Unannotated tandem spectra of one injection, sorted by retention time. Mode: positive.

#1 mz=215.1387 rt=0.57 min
peakList:
  84.0479: 17
  86.0985: 16
  109.9888: 6
  116.0696: 100
  117.0754: 8
  120.0766: 8
  124.0518: 7
  127.0222: 5
  182.1177: 12
  193.0016: 7
  194.9343: 6
  200.0091: 11
  205.9323: 7
  215.1415: 51

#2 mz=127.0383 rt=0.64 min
peakList:
  84.0791: 4
  84.9606: 26
  102.9706: 5
  108.0427: 5
  122.9883: 4
  127.0385: 100

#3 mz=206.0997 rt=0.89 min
peakList:
  116.0580: 2
  117.0603: 3
  118.0641: 12
  130.0626: 3
  130.1164: 2
  132.0812: 14
  134.9410: 2
  143.0725: 3
  144.0835: 6
  146.0378: 2
  146.0613: 48
  158.9955: 2
  159.0907: 3
  160.0819: 2
  170.0587: 10
  184.9746: 3
  187.9239: 2
  188.0707: 100
  189.0763: 9
  191.0589: 2
  202.9817: 2

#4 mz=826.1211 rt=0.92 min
peakList:
  130.0704: 5
  186.9605: 5
  188.0706: 29
  205.0961: 22
  207.1027: 5
  233.0802: 6
  253.0364: 5
  287.9422: 5
  402.3612: 6
  455.9832: 6
  476.0381: 5
  477.9648: 6
  534.1286: 5
  539.9999: 8
  558.0142: 8
  575.3940: 5
  621.9178: 5
  622.0280: 100
  622.7275: 5
  623.0438: 17
  644.0131: 17
  747.0120: 7

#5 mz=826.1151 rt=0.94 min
peakList:
  146.0556: 6
  159.0910: 8
  188.0721: 13
  189.0800: 7
  203.0544: 4
  205.0992: 28
  206.1011: 11
  354.0222: 5
  475.9857: 6
  510.0670: 4
  537.3824: 5
  540.0204: 6
  562.6769: 4
  585.4958: 4
  612.0262: 4
  621.9368: 5
  622.0298: 100
  623.0388: 5
  643.1578: 4
  644.0058: 8
  644.9805: 4
  715.4937: 5

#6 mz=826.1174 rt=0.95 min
peakList:
  144.0872: 4
  146.0593: 5
  188.0694: 23
  189.0713: 5
  205.0959: 20
  206.1055: 3
  285.9534: 3
  289.9440: 4
  359.3052: 4
  460.9882: 5
  475.9924: 3
  488.5044: 4
  539.9447: 4
  540.0042: 7
  558.0218: 6
  621.9485: 7
  622.0295: 100
  622.1225: 3
  623.0286: 27
  624.0233: 4
  644.0032: 3
  723.1676: 4

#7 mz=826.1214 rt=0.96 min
peakList:
  131.0647: 4
  146.0600: 10
  160.9621: 4
  188.0725: 33
  203.0488: 5
  205.0968: 17
  206.0989: 5
  245.9350: 4
  272.9303: 4
  424.0729: 4
  455.9305: 5
  478.9475: 4
  538.9569: 4
  540.0175: 10
  541.0324: 4
  554.9581: 4
  558.0184: 7
  603.0417: 5
  622.0303: 100
  623.0319: 18
  644.0347: 5
  661.4128: 4

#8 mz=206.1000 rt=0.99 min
peakList:
  115.0539: 3
  118.0647: 10
  132.0798: 5
  142.0640: 3
  143.0712: 5
  144.0817: 15
  146.0601: 31
  147.0618: 5
  159.0933: 7
  170.0627: 5
  188.0703: 100
  189.0740: 12

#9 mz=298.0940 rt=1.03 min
peakList:
  120.0350: 9
  120.0618: 8
  121.0669: 6
  136.0626: 100
  140.9968: 9
  145.0327: 8
  154.0715: 7
  163.0427: 14
  170.9400: 6
  178.0796: 8
  190.9662: 5
  191.0157: 6
  202.0887: 10
  207.0249: 7
  238.0612: 8
  245.0482: 6
  251.1070: 10
  255.9146: 6
  257.2516: 7
  265.2332: 6
  283.8989: 8
  298.0983: 15

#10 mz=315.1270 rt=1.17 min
peakList:
  102.9714: 10
  116.0697: 18
  129.0738: 7
  140.8926: 11
  142.0450: 9
  149.0580: 100
  150.0647: 12
  157.0174: 9
  161.0147: 11
  171.1552: 7
  186.9436: 7
  199.1402: 16
  211.1040: 10
  231.0480: 7
  235.0853: 7
  241.0144: 10
  247.9672: 10
  250.9683: 9
  262.9120: 13
  263.0771: 10
  273.8802: 8
  277.9232: 8

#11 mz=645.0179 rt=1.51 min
peakList:
  83.0205: 27
  138.0381: 25
  193.0123: 21
  247.0337: 21
  252.9298: 33
  285.0615: 19
  297.0081: 37
  308.9926: 22
  347.0052: 22
  403.4931: 23
  494.8951: 22
  502.3010: 24
  508.8941: 21
  526.9497: 27
  540.4756: 23
  542.7795: 23
  566.1862: 28
  573.6723: 49
  599.7938: 21
  622.0239: 41
  641.5111: 29
  645.0203: 100

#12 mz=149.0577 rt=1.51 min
peakList:
  80.0492: 8
  80.9429: 8
  81.0300: 7
  97.0090: 9
  110.0130: 9
  130.9567: 5
  132.0029: 5
  140.9836: 8
  149.0607: 100

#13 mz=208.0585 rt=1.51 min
peakList:
  84.9613: 7
  108.0421: 5
  110.0584: 6
  120.9413: 9
  140.0669: 5
  141.0478: 7
  146.0722: 5
  148.0391: 7
  151.1337: 10
  158.9074: 7
  162.0539: 100
  163.0404: 6
  163.0615: 17
  165.1154: 6
  167.0195: 7
  174.9803: 6
  190.0551: 23
  191.0496: 6
  202.0375: 5

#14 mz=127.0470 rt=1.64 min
peakList:
  81.0115: 38
  84.0392: 32
  84.9407: 25
  84.9601: 100
  85.9511: 24
  102.9693: 31
  109.0260: 42
  110.0576: 46
  120.9861: 35

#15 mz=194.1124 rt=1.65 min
peakList:
  97.9881: 43
  107.0504: 38
  135.0444: 100
  172.9473: 28
  175.1312: 38
  187.0807: 38
  190.9597: 41

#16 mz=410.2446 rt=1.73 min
peakList:
  126.0548: 45
  167.1163: 30
  168.1199: 24
  178.9911: 16
  190.0439: 14
  194.9833: 15
  195.1135: 19
  206.0595: 21
  215.1121: 20
  215.1409: 100
  254.9344: 21
  306.0678: 26
  312.1690: 30
  312.1954: 76
  313.1953: 16
  320.9951: 16
  332.4048: 20
  340.2305: 19
  349.1440: 16
  350.9383: 20
  370.8860: 16
  410.2479: 52

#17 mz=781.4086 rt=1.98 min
peakList:
  187.1072: 42
  199.1047: 20
  204.0894: 9
  258.1249: 10
  339.1741: 8
  355.2022: 17
  357.0867: 7
  367.2050: 12
  372.4398: 8
  406.9328: 9
  440.5088: 9
  479.0640: 11
  514.1931: 7
  547.1376: 8
  553.2947: 12
  572.0741: 7
  589.5851: 9
  591.7251: 10
  610.9853: 8
  643.9756: 7
  661.3868: 12
  781.4135: 100

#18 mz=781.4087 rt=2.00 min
peakList:
  126.0559: 11
  169.1012: 5
  187.1055: 39
  199.1057: 8
  201.1231: 8
  204.0891: 7
  207.0775: 5
  230.1167: 5
  298.1395: 7
  339.2053: 5
  355.1971: 14
  356.0743: 5
  356.1988: 9
  367.1974: 6
  373.1945: 5
  456.2518: 10
  553.2957: 21
  554.2986: 8
  582.0372: 6
  596.3153: 9
  622.0201: 7
  781.4085: 100

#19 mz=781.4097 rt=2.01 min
peakList:
  141.1014: 6
  181.0988: 5
  187.1081: 35
  188.1059: 8
  199.1104: 9
  229.1231: 4
  252.1285: 4
  258.1347: 7
  296.1671: 4
  342.8875: 4
  355.1930: 14
  356.1990: 6
  367.1984: 27
  368.1986: 10
  409.2069: 5
  535.2871: 5
  553.2938: 18
  554.3082: 4
  595.3035: 12
  637.5560: 4
  644.0182: 8
  781.4091: 100

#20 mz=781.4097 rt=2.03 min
peakList:
  171.1117: 6
  181.0980: 8
  182.0533: 4
  187.1071: 27
  188.1090: 4
  199.1013: 5
  200.1061: 4
  204.0863: 7
  229.1154: 5
  258.1460: 4
  306.7830: 4
  326.1672: 6
  337.2093: 4
  355.1987: 6
  367.1950: 22
  391.8725: 4
  553.3063: 14
  554.2892: 6
  612.5291: 4
  688.3216: 4
  699.0529: 4
  781.4097: 100

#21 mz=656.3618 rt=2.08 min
peakList:
  126.0544: 20
  127.0401: 8
  171.1131: 15
  191.0959: 8
  199.1062: 11
  204.0775: 8
  210.0650: 7
  288.1517: 13
  289.1477: 9
  300.2254: 8
  325.1895: 7
  341.0183: 7
  367.1951: 17
  385.2091: 100
  386.2088: 28
  387.2158: 12
  400.1168: 9
  486.2556: 11
  487.2650: 7
  501.4418: 8
  596.2126: 7
  656.3658: 100

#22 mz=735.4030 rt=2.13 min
peakList:
  141.1093: 5
  169.0966: 23
  195.1111: 6
  199.1166: 8
  266.1501: 10
  274.1417: 7
  294.1826: 9
  337.2242: 15
  339.2297: 6
  365.2232: 10
  371.1887: 33
  371.2657: 4
  372.2081: 10
  411.0787: 5
  412.7528: 6
  465.0114: 5
  470.0099: 5
  508.6638: 4
  644.0239: 5
  657.4086: 5
  667.1011: 5
  735.4059: 100

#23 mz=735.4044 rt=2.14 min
peakList:
  78.9159: 3
  141.0989: 3
  169.0966: 10
  169.1334: 3
  195.1127: 7
  199.1103: 8
  266.1501: 12
  274.1410: 11
  294.1808: 5
  296.1577: 2
  337.2266: 3
  347.8432: 2
  365.2174: 7
  366.2157: 3
  371.1932: 62
  372.1909: 11
  463.2695: 2
  532.2313: 2
  622.0300: 3
  664.3602: 7
  665.9933: 2
  735.4038: 100

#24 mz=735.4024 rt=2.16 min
peakList:
  126.0534: 3
  141.1017: 9
  142.1035: 3
  169.0971: 15
  195.1077: 4
  199.1088: 3
  266.1479: 6
  266.1867: 3
  267.1618: 4
  274.1381: 8
  294.1827: 4
  365.2217: 5
  366.2167: 4
  371.1949: 47
  372.1993: 16
  373.1949: 3
  462.2719: 3
  463.2809: 3
  514.1878: 3
  664.3632: 8
  665.3529: 3
  735.4044: 100

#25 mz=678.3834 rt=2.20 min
peakList:
  141.1041: 20
  169.0967: 26
  170.1037: 8
  195.1140: 16
  217.1171: 49
  218.1085: 8
  237.0357: 6
  249.0479: 7
  266.1478: 27
  314.1342: 8
  314.1709: 100
  315.1748: 12
  337.2298: 8
  363.0259: 6
  365.2123: 12
  414.8090: 8
  423.1108: 8
  462.2693: 11
  541.1686: 6
  607.3491: 8
  656.0023: 7
  678.3775: 84

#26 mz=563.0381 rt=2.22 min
peakList:
  110.0728: 5
  128.9828: 4
  140.0178: 4
  187.1022: 5
  192.0393: 5
  195.1130: 5
  271.0287: 5
  292.8582: 8
  292.9720: 10
  293.0133: 100
  294.0156: 25
  295.0093: 9
  296.0082: 6
  311.0221: 20
  313.0259: 5
  346.9971: 10
  363.0007: 10
  370.1838: 5
  435.1307: 5
  447.1214: 5
  484.2013: 5
  560.2169: 5

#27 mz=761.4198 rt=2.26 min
peakList:
  155.0827: 23
  195.1173: 20
  234.1237: 9
  261.1068: 12
  266.0304: 10
  314.1765: 57
  315.1745: 16
  336.0992: 9
  349.1826: 22
  371.2073: 9
  375.8933: 11
  427.9786: 14
  428.6704: 9
  448.2563: 20
  449.2564: 10
  554.8875: 10
  559.0273: 11
  585.5275: 10
  603.5850: 10
  644.0167: 9
  696.4781: 10
  761.4180: 100

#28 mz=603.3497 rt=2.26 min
peakList:
  213.1210: 40
  228.0206: 11
  231.1353: 11
  266.0724: 19
  274.1960: 12
  278.9056: 9
  341.1835: 9
  389.1631: 12
  391.2301: 34
  410.2457: 10
  436.4486: 10
  439.9884: 10
  460.2377: 10
  504.6854: 11
  507.3005: 11
  516.9612: 10
  553.7536: 13
  554.9319: 11
  586.9368: 10
  590.9282: 12
  601.1616: 10
  603.3508: 100

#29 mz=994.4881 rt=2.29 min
peakList:
  162.0854: 6
  186.0790: 6
  211.0441: 7
  212.1381: 11
  217.1177: 18
  231.1618: 5
  281.1205: 5
  294.1797: 11
  314.1725: 22
  315.1795: 6
  388.1506: 8
  479.5576: 6
  510.2866: 6
  607.3526: 34
  608.3480: 9
  613.5469: 6
  630.2833: 6
  663.3064: 6
  681.3202: 20
  682.3271: 7
  775.0698: 5
  994.4897: 100

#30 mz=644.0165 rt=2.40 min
peakList:
  126.0535: 67
  199.1063: 53
  209.1365: 80
  254.0266: 59
  267.0501: 65
  273.1971: 55
  274.9047: 53
  408.0175: 51
  427.2142: 57
  495.5917: 55
  497.0124: 67
  504.2188: 59
  541.8180: 63
  564.1523: 100
  566.6987: 49
  571.9479: 53
  582.1149: 53
  602.0138: 65
  622.0266: 63
  640.9941: 92
  641.4991: 84
  642.2536: 78

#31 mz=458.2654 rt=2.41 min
peakList:
  86.0963: 11
  128.0788: 9
  173.0896: 9
  203.1082: 10
  206.1140: 31
  213.1241: 10
  222.1125: 15
  247.1563: 9
  279.9910: 12
  293.1798: 13
  308.0623: 10
  321.9344: 9
  342.6502: 10
  369.8855: 12
  424.4674: 11
  438.1004: 10
  440.1870: 9
  456.1870: 10
  456.2522: 12
  456.6745: 13
  456.7568: 9
  458.2614: 100

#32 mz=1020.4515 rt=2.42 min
peakList:
  155.0814: 13
  204.0901: 11
  213.1234: 49
  221.0797: 7
  270.1514: 11
  273.1379: 10
  301.1291: 17
  350.1402: 6
  356.1786: 6
  371.1901: 14
  505.2108: 9
  605.2592: 14
  654.2866: 6
  662.2380: 6
  671.3141: 23
  672.3234: 8
  673.3308: 7
  741.5526: 6
  874.3976: 33
  875.3521: 8
  875.4032: 17
  1020.4504: 100

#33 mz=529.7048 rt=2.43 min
peakList:
  75.0470: 11
  165.0201: 11
  173.0912: 11
  231.1101: 10
  239.0103: 10
  288.7630: 11
  325.8584: 10
  327.1251: 10
  352.1570: 10
  372.2121: 10
  397.1588: 12
  408.1478: 10
  408.8737: 10
  437.3759: 11
  439.4387: 10
  450.9934: 12
  456.6758: 76
  457.1822: 42
  457.6708: 15
  478.7404: 11
  501.8033: 17
  529.7045: 100

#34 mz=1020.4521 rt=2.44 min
peakList:
  159.0884: 7
  169.0744: 14
  213.1228: 65
  239.0844: 6
  270.1416: 22
  273.1108: 6
  275.1517: 6
  301.1260: 8
  371.1878: 9
  384.1598: 8
  441.1871: 10
  459.2072: 6
  476.2169: 6
  504.2097: 5
  605.2590: 9
  654.2971: 6
  671.3098: 17
  851.6869: 6
  874.3909: 15
  875.3981: 12
  876.4106: 8
  1020.4490: 100

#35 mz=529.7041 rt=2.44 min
peakList:
  157.1296: 10
  204.0942: 13
  232.0528: 11
  236.1382: 10
  261.0736: 12
  275.0480: 11
  282.9847: 10
  306.0804: 10
  328.8731: 9
  349.1185: 11
  356.3708: 11
  376.0428: 14
  396.6699: 17
  408.1486: 16
  429.5253: 10
  456.6703: 70
  457.1770: 34
  458.2350: 10
  467.0078: 10
  508.7651: 11
  521.7236: 12
  529.7078: 100

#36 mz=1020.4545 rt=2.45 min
peakList:
  127.0816: 8
  204.0879: 9
  213.1225: 44
  239.0673: 9
  256.1088: 12
  270.1469: 9
  273.1322: 20
  301.1309: 14
  371.1901: 16
  384.1693: 9
  452.1858: 8
  476.2143: 9
  504.2133: 8
  540.7572: 9
  662.2689: 10
  671.3192: 18
  672.3209: 16
  874.3953: 33
  875.3447: 11
  875.4016: 22
  1016.9028: 10
  1020.4521: 100

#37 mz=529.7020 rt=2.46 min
peakList:
  85.0278: 11
  98.0587: 10
  103.9819: 9
  109.0277: 10
  177.0474: 11
  231.1394: 10
  280.0130: 12
  282.1200: 11
  366.0282: 13
  367.1275: 10
  396.6588: 10
  402.1753: 10
  411.0900: 12
  425.6688: 10
  434.6541: 11
  456.6746: 95
  457.1866: 33
  475.0216: 10
  494.5068: 12
  510.1236: 9
  528.1993: 10
  529.7018: 100

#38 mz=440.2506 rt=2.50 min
peakList:
  86.0948: 13
  126.0533: 15
  129.1014: 14
  147.0446: 99
  167.1220: 15
  184.1135: 19
  190.0479: 13
  200.2119: 14
  206.0144: 17
  206.1168: 100
  223.1458: 21
  283.1715: 16
  287.0919: 22
  294.1194: 14
  294.2168: 59
  377.4658: 15
  386.8734: 15
  389.1331: 14
  390.0297: 16
  424.2313: 17
  434.1464: 14
  438.2406: 19

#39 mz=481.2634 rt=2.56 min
peakList:
  134.0856: 9
  169.1348: 9
  177.0527: 7
  206.0788: 7
  216.0498: 10
  234.0399: 7
  279.0314: 7
  283.0714: 7
  296.1487: 8
  302.0449: 7
  372.6947: 11
  382.3955: 8
  407.6854: 7
  411.5010: 7
  420.4456: 8
  434.2235: 9
  442.2289: 10
  451.2826: 7
  453.0847: 7
  457.2192: 9
  479.7213: 8
  481.2599: 100

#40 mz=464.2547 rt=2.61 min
peakList:
  171.0927: 6
  182.0856: 6
  185.1025: 6
  193.0487: 6
  226.0890: 8
  227.1126: 9
  243.1180: 10
  245.0364: 6
  262.8988: 8
  286.1672: 8
  295.0993: 9
  324.2172: 6
  324.6506: 8
  352.6602: 7
  369.0494: 6
  383.2116: 6
  386.1483: 7
  423.5200: 10
  424.4494: 8
  461.2005: 9
  462.2148: 6
  464.2483: 100

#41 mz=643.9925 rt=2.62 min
peakList:
  212.1305: 68
  215.1415: 92
  255.1026: 68
  274.1370: 63
  310.1841: 79
  332.1308: 89
  401.1790: 68
  416.4984: 74
  446.3163: 97
  460.2387: 68
  461.7605: 71
  474.4711: 68
  521.6920: 68
  523.8943: 84
  523.9451: 100
  526.3915: 92
  534.2006: 79
  562.1487: 95
  564.2338: 97
  566.7281: 66
  575.4438: 68
  598.9426: 68

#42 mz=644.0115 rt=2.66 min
peakList:
  213.1264: 13
  259.0809: 7
  419.0908: 8
  424.9913: 7
  461.9628: 6
  462.1883: 6
  465.8001: 7
  497.0192: 7
  497.9341: 6
  511.9788: 6
  517.2119: 6
  518.0064: 9
  521.5040: 8
  547.8054: 6
  574.4731: 6
  602.0322: 7
  605.2208: 6
  607.2365: 7
  618.1818: 8
  641.5076: 14
  642.2932: 6
  644.0087: 100

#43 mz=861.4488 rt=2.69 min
peakList:
  138.0569: 7
  177.0951: 8
  181.0931: 10
  235.1047: 7
  238.1249: 7
  245.9240: 7
  365.2251: 11
  371.1899: 100
  448.1202: 9
  491.2959: 9
  499.4488: 12
  507.6080: 7
  537.8472: 8
  600.1749: 7
  602.2096: 10
  664.3874: 8
  671.3516: 8
  682.9424: 7
  703.5342: 9
  744.1280: 7
  766.8930: 7
  801.1319: 7

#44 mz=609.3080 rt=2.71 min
peakList:
  206.9993: 6
  213.1221: 5
  223.0716: 5
  223.1126: 6
  263.9633: 5
  320.0740: 5
  336.9223: 5
  350.1792: 5
  376.2112: 5
  408.7061: 5
  414.4713: 6
  428.3100: 7
  452.1268: 7
  492.1910: 5
  498.7007: 6
  501.2767: 7
  505.9501: 6
  521.4517: 5
  539.3413: 5
  589.2906: 5
  592.3893: 7
  609.3130: 100

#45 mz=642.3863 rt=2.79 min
peakList:
  136.0729: 51
  149.1281: 66
  203.1246: 53
  225.1458: 51
  236.7740: 58
  242.1282: 100
  275.9580: 53
  296.1933: 57
  321.1270: 55
  407.2089: 53
  456.2828: 58
  500.1927: 53
  513.5392: 53
  518.2426: 66
  528.0130: 53
  553.8027: 57
  583.8135: 58
  585.5148: 55
  594.1177: 62
  602.0269: 96
  617.7623: 53
  640.1403: 57

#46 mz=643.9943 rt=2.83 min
peakList:
  127.0085: 50
  146.0550: 50
  152.1107: 60
  158.0795: 48
  168.0657: 48
  201.1309: 82
  204.0909: 55
  294.1927: 53
  341.9040: 58
  392.9038: 75
  409.4248: 62
  517.5135: 52
  535.7598: 48
  541.4690: 55
  578.9764: 60
  595.2849: 50
  602.0276: 100
  603.0061: 55
  622.0309: 65
  641.0023: 60
  641.3108: 63
  641.3820: 70

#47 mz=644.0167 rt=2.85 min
peakList:
  127.0434: 4
  129.9583: 6
  138.0555: 5
  159.0773: 6
  229.1662: 6
  296.1623: 7
  297.1884: 6
  315.6764: 6
  330.2000: 5
  337.1131: 6
  348.9744: 6
  397.2395: 5
  403.2461: 4
  406.9978: 7
  447.3457: 4
  481.1503: 6
  537.0981: 4
  556.7837: 9
  588.3477: 8
  616.5373: 5
  640.9922: 11
  644.0134: 100

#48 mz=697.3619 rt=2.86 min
peakList:
  91.0386: 5
  212.1248: 5
  215.1372: 6
  299.9234: 5
  341.1874: 5
  387.1085: 8
  399.1222: 5
  412.1566: 5
  436.7387: 7
  518.5169: 5
  541.5139: 6
  566.9753: 5
  588.2808: 5
  598.9034: 5
  616.5981: 5
  619.6697: 8
  622.0115: 6
  622.3926: 7
  641.1973: 5
  646.6526: 5
  694.3461: 8
  697.3571: 100

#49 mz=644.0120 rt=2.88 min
peakList:
  159.1076: 10
  198.2076: 9
  210.1371: 9
  246.8810: 8
  270.1497: 7
  302.0793: 8
  318.0150: 8
  406.2490: 8
  419.8963: 7
  475.0002: 7
  486.8885: 9
  497.2373: 7
  512.9498: 10
  562.7724: 10
  570.9985: 12
  596.0884: 8
  602.0233: 8
  622.0226: 8
  629.3427: 9
  641.2650: 12
  641.4991: 13
  644.0102: 100

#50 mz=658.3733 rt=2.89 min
peakList:
  129.1056: 16
  168.0620: 15
  181.0634: 23
  189.0065: 18
  229.1563: 15
  236.8860: 15
  297.1796: 16
  335.1180: 18
  349.1743: 19
  376.3502: 19
  408.1639: 18
  423.6621: 20
  437.4095: 14
  461.2310: 14
  476.1278: 17
  524.0425: 15
  596.2300: 17
  602.0129: 15
  612.8934: 18
  624.2520: 16
  632.7563: 15
  658.3777: 100

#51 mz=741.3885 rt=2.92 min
peakList:
  120.0783: 7
  126.0524: 8
  183.1497: 12
  207.0830: 7
  245.1558: 7
  306.1970: 10
  363.0305: 7
  446.1608: 7
  463.1644: 8
  482.8892: 7
  509.1793: 9
  524.4825: 11
  557.1907: 7
  573.6612: 8
  578.1573: 9
  590.2434: 7
  600.7504: 9
  644.0169: 15
  647.1039: 7
  652.3995: 7
  668.9950: 8
  741.3849: 100

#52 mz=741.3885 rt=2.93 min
peakList:
  267.1370: 10
  323.0784: 11
  366.9392: 9
  421.1227: 12
  423.1912: 15
  425.1929: 11
  492.0024: 11
  516.4039: 11
  517.9904: 11
  578.8121: 10
  622.0464: 13
  633.7941: 14
  639.9939: 14
  640.9496: 11
  646.2044: 10
  661.5095: 9
  663.1468: 13
  679.7588: 10
  686.5808: 11
  737.8369: 9
  739.2808: 10
  741.3829: 100

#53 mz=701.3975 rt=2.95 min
peakList:
  86.0294: 7
  189.9645: 8
  215.1380: 6
  230.0636: 6
  249.1111: 7
  314.1691: 8
  321.6759: 7
  342.8598: 7
  427.1834: 7
  430.9409: 8
  455.0652: 7
  459.6558: 10
  499.9302: 8
  557.8161: 10
  560.1425: 7
  560.5548: 10
  578.9445: 7
  581.0102: 7
  595.7302: 7
  644.0145: 65
  661.2339: 8
  701.3912: 100

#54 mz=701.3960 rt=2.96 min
peakList:
  98.0609: 7
  131.0143: 7
  138.0027: 7
  150.0559: 8
  164.0929: 11
  213.1534: 9
  224.9419: 8
  319.1444: 7
  353.1688: 7
  395.6839: 8
  437.3846: 8
  441.1530: 8
  457.7152: 7
  480.4670: 7
  517.2990: 9
  562.4988: 9
  627.9215: 7
  644.0115: 88
  645.0038: 10
  690.3360: 7
  698.4553: 9
  701.3918: 100

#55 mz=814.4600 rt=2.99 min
peakList:
  158.1168: 9
  175.0516: 9
  178.1218: 13
  255.2078: 20
  256.2303: 9
  275.9954: 8
  428.9194: 10
  435.2721: 10
  445.7719: 11
  490.0651: 8
  524.8550: 9
  545.3461: 9
  574.3630: 22
  576.3846: 8
  580.7467: 8
  593.3872: 15
  610.0365: 10
  635.3532: 9
  654.5196: 10
  754.4290: 32
  755.4525: 20
  814.4613: 100

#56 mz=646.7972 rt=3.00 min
peakList:
  145.0489: 10
  163.0634: 14
  178.1219: 10
  182.1130: 10
  210.9537: 10
  217.0669: 19
  324.9091: 13
  356.0457: 10
  391.1309: 10
  436.8572: 10
  457.7103: 11
  468.1938: 11
  496.4763: 9
  526.7639: 23
  535.7625: 31
  536.2068: 9
  556.7550: 10
  580.2032: 10
  617.2891: 14
  644.0195: 100
  645.0316: 13
  646.7991: 57

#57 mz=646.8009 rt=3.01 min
peakList:
  126.0624: 9
  163.0686: 10
  213.1226: 9
  219.0707: 10
  435.6621: 9
  437.1985: 12
  526.7675: 34
  528.2381: 9
  535.7267: 10
  535.7667: 30
  536.2640: 26
  536.7683: 13
  558.1274: 11
  565.7764: 22
  566.2803: 11
  567.2739: 14
  574.3721: 12
  587.3370: 9
  617.2886: 12
  644.0131: 80
  645.0232: 12
  646.7989: 100

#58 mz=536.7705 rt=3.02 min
peakList:
  85.0282: 4
  112.0750: 3
  134.9426: 2
  145.0448: 3
  182.0816: 3
  183.9882: 3
  194.0284: 2
  210.0449: 2
  414.3450: 4
  430.4268: 2
  433.3507: 3
  443.8105: 3
  471.2069: 3
  490.1537: 3
  518.5543: 2
  527.7048: 3
  527.7667: 100
  528.1598: 4
  528.2672: 41
  528.7657: 23
  529.2792: 3
  533.8296: 3

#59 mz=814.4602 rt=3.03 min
peakList:
  135.1097: 8
  136.1186: 8
  149.1374: 9
  168.0687: 10
  178.1259: 9
  180.1361: 11
  255.2116: 10
  256.2284: 11
  430.0423: 8
  432.1360: 7
  438.2077: 7
  528.9998: 7
  552.2910: 8
  592.3940: 9
  593.3884: 8
  634.3935: 10
  675.7782: 8
  682.1907: 9
  754.4399: 35
  755.4312: 14
  789.8525: 9
  814.4594: 100

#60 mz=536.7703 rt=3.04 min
peakList:
  126.0534: 7
  145.0556: 12
  158.1092: 7
  172.9550: 8
  231.0424: 8
  238.1509: 8
  252.9270: 8
  272.1696: 7
  313.1247: 7
  380.1017: 8
  394.9510: 9
  414.3339: 7
  432.3510: 7
  450.0434: 7
  451.2609: 8
  479.5028: 7
  516.0827: 8
  525.2552: 8
  526.7661: 11
  527.7695: 100
  528.2665: 76
  528.7765: 17

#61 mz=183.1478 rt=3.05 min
peakList:
  85.0669: 7
  88.0514: 7
  93.0735: 9
  97.9684: 6
  98.9839: 4
  105.0336: 7
  113.9629: 13
  119.9582: 5
  125.0784: 5
  127.9779: 5
  141.9566: 20
  156.1382: 100
  157.1412: 4
  158.1041: 6
  159.9713: 6
  161.0965: 14
  177.9852: 8
  179.1067: 5
  183.1472: 63

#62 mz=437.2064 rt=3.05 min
peakList:
  119.0585: 8
  129.1071: 9
  137.9944: 7
  144.0778: 9
  193.9381: 7
  202.9853: 6
  216.8742: 6
  241.1090: 7
  271.0060: 8
  285.0671: 7
  317.1628: 12
  342.0187: 6
  349.0038: 11
  354.1532: 9
  366.8620: 9
  367.0229: 9
  367.1732: 6
  396.1761: 7
  402.1988: 6
  416.2187: 7
  422.1774: 8
  437.2074: 100

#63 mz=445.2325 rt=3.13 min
peakList:
  95.0483: 6
  106.9697: 6
  133.0729: 7
  134.0652: 7
  136.0114: 7
  137.0621: 27
  138.0648: 6
  165.0628: 6
  180.0201: 6
  220.9235: 6
  229.1586: 7
  232.0181: 7
  245.0433: 6
  250.1437: 32
  267.1728: 46
  268.1752: 8
  273.1826: 7
  300.1359: 6
  313.1223: 6
  315.0518: 6
  443.3230: 8
  445.2362: 100

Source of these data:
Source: Homo sapiens
MS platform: impact
Clinical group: healthy
Material: feces
Time: day 2
Method: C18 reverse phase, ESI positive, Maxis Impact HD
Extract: ethanol-water (9:1)
Data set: Malawi Legume Study
Accession: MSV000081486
